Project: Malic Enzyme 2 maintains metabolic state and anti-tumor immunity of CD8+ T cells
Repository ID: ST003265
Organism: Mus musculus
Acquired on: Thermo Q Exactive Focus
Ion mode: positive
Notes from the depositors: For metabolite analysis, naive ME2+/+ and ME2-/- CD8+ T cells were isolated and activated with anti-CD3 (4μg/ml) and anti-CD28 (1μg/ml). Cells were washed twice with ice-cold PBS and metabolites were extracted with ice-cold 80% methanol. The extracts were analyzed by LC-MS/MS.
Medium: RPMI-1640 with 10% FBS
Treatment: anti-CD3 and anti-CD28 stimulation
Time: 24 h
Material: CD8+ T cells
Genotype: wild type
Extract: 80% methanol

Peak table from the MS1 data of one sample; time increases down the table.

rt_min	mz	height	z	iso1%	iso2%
3.32	244.263	1.3e6	1	14	-
3.32	520.333	1.2e6	1	24	-
3.32	476.307	1.2e6	1	20	-
3.32	432.280	1.2e6	1	19	-
3.32	344.228	8.4e5	1	18	-
3.32	584.357	8.2e5	1	28	-
3.32	652.412	7.6e5	1	30	-
3.32	248.237	5.7e5	1	19	-
3.32	717.438	3.6e5	-	-	-
3.32	516.302	3.6e5	1	31	-
3.32	98.975	3.5e5	-	-	-
3.32	353.145	3.5e5	-	-	-
3.32	234.206	3.2e5	-	-	-
3.32	200.176	3.1e5	-	-	-
3.32	100.076	3.0e5	-	-	-
3.32	472.275	2.2e5	-	-	-
3.32	186.112	2.0e5	-	-	-
3.32	104.071	2.0e5	-	-	-
3.32	97.991	1.9e5	-	-	-
3.32	172.144	1.7e5	-	-	-
3.32	184.003	1.7e5	-	-	-
3.32	255.181	1.6e5	-	-	-
3.32	232.937	1.5e5	-	-	-
3.32	674.887	1.4e5	-	-	-
3.32	576.088	1.4e5	-	-	-
3.32	162.009	1.2e5	-	-	-
3.33	72.081	1.6e6	1	5	-
3.33	628.383	1.4e6	1	21	-
3.33	181.028	1.3e6	-	-	-
3.33	128.954	1.1e6	-	-	-
3.33	606.370	1.1e6	2	58	-
3.33	388.254	1.1e6	1	18	-
3.33	228.269	8.6e5	1	19	-
3.33	217.104	6.4e5	-	-	-
3.33	300.202	5.8e5	-	-	-
3.33	283.175	5.7e5	1	15	-
3.33	540.330	5.0e5	2	65	-
3.33	219.110	4.5e5	-	-	-
3.33	142.035	4.3e5	-	-	-
3.33	695.426	3.6e5	-	-	-
3.33	327.201	3.4e5	-	-	-
3.33	496.304	2.4e5	2	69	-
3.33	305.157	2.1e5	-	-	-
3.33	186.995	2.0e5	-	-	-
3.33	118.123	1.9e5	-	-	-
3.33	94.065	1.7e5	-	-	-
3.33	349.183	1.5e5	-	-	-
3.33	271.274	1.3e5	-	-	-
3.33	498.310	1.1e5	-	-	-
3.35	140.002	2.4e6	1	4	-
3.35	188.176	2.2e6	1	10	-
3.35	239.149	1.0e6	-	-	-
3.35	195.123	8.7e5	-	-	-
3.35	562.344	7.5e5	-	-	-
3.35	165.051	6.0e5	1	17	14
3.35	261.131	4.2e5	-	-	-
3.35	118.086	3.1e5	-	-	-
3.35	151.096	3.0e5	-	-	-
3.35	144.927	2.4e5	-	-	-
3.35	200.023	1.9e5	-	-	-
3.35	180.978	1.9e5	-	-	-
3.35	256.175	1.9e5	-	-	-
3.35	518.819	1.8e5	-	-	-
3.35	179.035	1.6e5	-	-	-
3.35	474.291	1.6e5	-	-	-
3.35	157.084	1.4e5	-	-	-
3.35	629.887	1.1e5	-	-	-
3.36	104.992	1.2e6	-	-	-
3.36	158.012	9.5e5	-	-	-
3.36	158.165	4.8e5	-	-	-
3.36	89.107	4.4e5	-	-	-
3.36	86.060	2.6e5	-	-	-
3.36	124.024	1.3e5	-	-	-
3.38	200.237	3.8e5	-	-	-
3.38	132.102	1.9e5	-	-	-
3.38	186.222	1.7e5	-	-	-
3.38	335.881	1.6e5	-	-	-
3.39	250.903	2.6e5	-	-	-
3.39	120.102	2.5e5	-	-	-
3.39	167.154	1.6e5	-	-	-
3.39	352.246	1.1e5	-	-	-
3.41	173.078	3.0e5	-	-	-
3.41	123.941	2.9e5	-	-	-
3.41	308.862	1.9e5	-	-	-
3.41	89.071	1.7e5	-	-	-
3.41	177.001	1.6e5	-	-	-
3.41	248.002	1.5e5	-	-	-
3.41	393.839	1.3e5	-	-	-
3.41	310.859	1.2e5	-	-	-
3.42	174.185	3.0e5	-	-	-
3.42	304.261	1.9e5	-	-	-
3.42	361.327	1.4e5	-	-	-
3.44	239.001	5.7e5	-	-	-
3.44	281.843	1.7e5	-	-	-
3.44	165.925	1.6e5	-	-	-
3.44	283.840	1.5e5	-	-	-
3.44	366.820	1.1e5	-	-	-
3.44	368.817	1.1e5	-	-	-
3.45	161.024	9.3e5	-	-	-
3.45	122.081	3.8e5	-	-	-
